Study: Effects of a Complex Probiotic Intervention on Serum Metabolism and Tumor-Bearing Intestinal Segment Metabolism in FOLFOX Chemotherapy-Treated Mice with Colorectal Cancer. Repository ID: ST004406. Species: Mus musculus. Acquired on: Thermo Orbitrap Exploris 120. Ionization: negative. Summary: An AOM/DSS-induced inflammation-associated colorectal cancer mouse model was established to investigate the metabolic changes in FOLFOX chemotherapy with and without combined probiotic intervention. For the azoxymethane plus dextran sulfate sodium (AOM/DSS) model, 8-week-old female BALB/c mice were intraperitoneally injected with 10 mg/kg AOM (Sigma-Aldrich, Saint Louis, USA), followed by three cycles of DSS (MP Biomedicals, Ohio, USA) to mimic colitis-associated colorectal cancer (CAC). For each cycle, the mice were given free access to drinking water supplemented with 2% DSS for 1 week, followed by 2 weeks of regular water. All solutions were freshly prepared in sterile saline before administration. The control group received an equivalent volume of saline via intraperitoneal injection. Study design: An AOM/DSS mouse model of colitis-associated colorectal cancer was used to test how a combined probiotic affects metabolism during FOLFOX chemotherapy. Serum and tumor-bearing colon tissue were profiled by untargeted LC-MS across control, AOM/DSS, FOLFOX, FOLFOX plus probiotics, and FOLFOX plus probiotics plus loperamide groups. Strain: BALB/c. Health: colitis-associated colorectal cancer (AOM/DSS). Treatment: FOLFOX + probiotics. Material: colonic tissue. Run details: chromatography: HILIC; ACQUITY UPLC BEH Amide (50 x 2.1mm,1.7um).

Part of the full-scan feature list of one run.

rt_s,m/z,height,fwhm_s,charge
71,676.997,1.4e5,5,-
71,407.987,1.4e5,5,-
71,802.667,1.3e5,3,-
71,623.994,1.3e5,5,-
71,678.995,1.3e5,3,-
71,1032.348,1.3e5,4,-
71,1054.676,1.2e5,3,-
71,552.658,1.2e5,4,-
71,835.008,1.2e5,5,3
71,730.665,1.2e5,4,-
71,516.656,1.2e5,3,-
71,1034.345,1.2e5,5,-
71,1035.010,1.2e5,4,-
71,803.334,1.2e5,4,-
71,876.001,1.2e5,4,-
71,127.943,1.2e5,5,-
71,551.326,1.1e5,3,-
71,606.326,1.1e5,3,-
71,925.012,1.1e5,4,-
71,983.338,1.1e5,4,-
71,1013.348,1.1e5,4,-
71,841.997,1.1e5,3,-
71,461.989,1.0e5,5,-
71,925.677,1.0e5,4,-
71,766.002,1.0e5,3,-
71,1035.675,1.0e5,4,-
71,489.489,9.8e4,5,-
71,944.257,9.6e4,3,2
71,490.488,9.3e4,4,-
71,606.991,9.2e4,3,-
71,114.991,9.1e4,6,-
71,1031.682,8.2e4,5,-
71,916.511,7.5e4,4,-
71,1019.340,6.9e4,3,-
71,918.507,6.7e4,4,-
71,1066.015,6.5e4,4,-
71,381.486,6.3e4,3,-
72,87.972,6.6e5,5,-
72,72.943,6.2e5,6,-
72,89.969,5.1e5,5,-
72,197.972,4.2e5,6,-
72,144.969,3.9e5,6,-
72,123.949,3.8e5,5,-
72,462.987,2.6e5,5,-
72,838.502,2.5e5,3,2
72,498.323,2.4e5,4,-
72,330.480,1.9e5,5,-
72,248.979,1.8e5,5,-
72,464.985,1.7e5,5,-
72,303.978,1.6e5,5,-
72,463.986,1.5e5,5,-
72,642.993,1.4e5,4,-
72,106.922,1.4e5,5,-
72,500.985,1.4e5,3,-
72,250.976,1.3e5,5,-
72,786.331,1.2e5,4,-
72,331.478,1.2e5,5,-
72,198.953,1.1e5,5,-
72,74.940,1.1e5,5,-
72,661.326,1.1e5,4,-
72,1107.012,1.1e5,4,-
72,460.991,1.0e5,4,-
72,435.487,9.3e4,5,-
72,437.484,9.2e4,5,-
72,1031.017,8.9e4,3,-
72,596.493,8.6e4,5,-
72,339.209,8.5e4,8,-
72,847.677,8.0e4,5,-
72,199.969,7.3e4,5,-
73,196.028,6.9e5,3,-
73,155.910,5.6e5,10,-
73,157.908,4.3e5,11,-
73,162.842,2.3e5,3,-
73,164.839,2.2e5,5,-
73,159.905,1.1e5,15,-
74,129.996,6.7e5,3,-
74,300.073,6.0e5,25,1
74,165.837,5.7e5,8,-
74,479.276,5.6e5,15,-
74,152.883,5.5e5,7,-
74,794.544,5.5e5,8,1
74,163.840,5.5e5,8,-
74,112.895,5.5e5,6,-
74,229.011,5.5e5,7,-
74,150.886,5.0e5,7,-
74,191.019,5.0e5,11,-
74,140.986,4.9e5,9,-
74,597.302,4.7e5,7,1
74,308.072,4.2e5,3,-
74,146.866,3.9e5,6,-
74,297.073,3.9e5,10,-
74,792.528,3.8e5,7,-
74,144.869,3.3e5,7,-
74,257.067,2.9e5,21,-
74,128.892,2.8e5,12,-
74,321.093,2.7e5,3,-
74,130.889,2.7e5,12,-
74,184.831,2.5e5,3,-
74,248.034,2.4e5,11,-
74,369.226,2.3e5,5,-
74,405.203,2.3e5,3,-
74,303.011,2.2e5,5,-
74,160.935,2.2e5,3,-
74,311.022,2.2e5,3,-
74,768.529,2.0e5,9,1
74,231.027,1.9e5,7,-
74,261.054,1.8e5,5,-
74,167.834,1.8e5,7,-
74,750.542,1.7e5,8,-
74,373.053,1.7e5,7,-
74,154.880,1.7e5,8,-
74,231.008,1.6e5,6,-
74,316.721,1.6e5,5,-
74,161.035,1.6e5,49,-
74,242.789,1.6e5,7,-
74,300.748,1.5e5,9,-
74,132.886,1.5e5,11,-
74,329.189,1.4e5,3,-
74,211.071,1.4e5,8,-
74,116.003,1.4e5,9,-
74,494.287,1.4e5,25,-
74,215.032,1.4e5,13,-
74,148.863,1.3e5,13,-
74,180.077,1.3e5,11,-
74,166.835,1.2e5,5,-
74,742.537,1.2e5,18,-
74,700.526,1.2e5,19,-
74,216.017,1.2e5,7,-
74,186.924,1.2e5,3,-
74,302.034,1.2e5,7,-
74,302.745,1.1e5,9,-
74,160.024,1.1e5,15,-
74,98.966,1.1e5,13,-
74,747.514,1.1e5,11,-
74,766.510,1.1e5,5,-
74,749.529,1.0e5,9,-
74,118.000,9.8e4,3,-
74,163.051,9.2e4,4,-
74,474.261,9.0e4,23,-
74,595.287,8.3e4,3,-
74,790.538,7.8e4,7,-
75,476.276,6.3e5,26,1
75,224.067,5.2e5,16,-
75,183.015,5.0e5,11,-
75,223.996,5.0e5,7,-
75,250.947,4.4e5,6,-
75,228.027,4.1e5,31,-
75,290.918,4.1e5,5,-
75,340.079,4.0e5,5,-
75,367.044,3.7e5,4,-
75,161.008,3.6e5,8,-
75,306.892,3.6e5,5,-
75,276.028,3.4e5,9,-
75,205.028,3.3e5,10,-
75,168.857,3.3e5,7,-
75,166.860,3.3e5,7,-
75,820.559,2.9e5,9,-
75,131.071,2.8e5,3,-
75,159.040,2.8e5,7,-
75,816.529,2.7e5,7,1
75,198.017,2.6e5,11,-
75,295.049,2.6e5,4,1
75,844.559,2.6e5,7,1
75,211.000,2.4e5,31,-
75,199.001,2.3e5,6,-
75,259.022,2.2e5,5,-
75,329.151,2.2e5,9,-
75,258.054,2.2e5,8,-
75,310.000,2.2e5,5,-
75,822.567,2.0e5,13,1
75,322.866,1.8e5,4,-
75,172.004,1.8e5,5,-
75,82.954,1.8e5,41,-
75,243.008,1.7e5,11,-
75,762.504,1.7e5,17,1
75,740.522,1.7e5,23,-
75,138.970,1.5e5,13,-
75,342.076,1.5e5,4,-
75,325.974,1.4e5,4,-
75,228.966,1.4e5,4,-
75,766.542,1.4e5,24,-
75,569.271,1.4e5,6,-
75,498.290,1.4e5,13,-
75,432.222,1.3e5,7,-
75,245.077,1.3e5,3,-
75,723.514,1.3e5,11,1
75,149.045,1.3e5,13,-
75,272.034,1.3e5,7,-
75,195.944,1.2e5,10,-
75,240.792,1.1e5,7,-
75,200.014,1.1e5,9,-
75,243.027,1.1e5,7,-
75,256.030,1.1e5,9,-
75,211.108,1.0e5,18,-
75,200.998,1.0e5,3,-
75,78.919,1.0e5,23,-
75,243.053,9.6e4,3,-
75,495.271,9.3e4,9,-
75,153.981,8.7e4,9,-
75,286.057,8.7e4,7,-
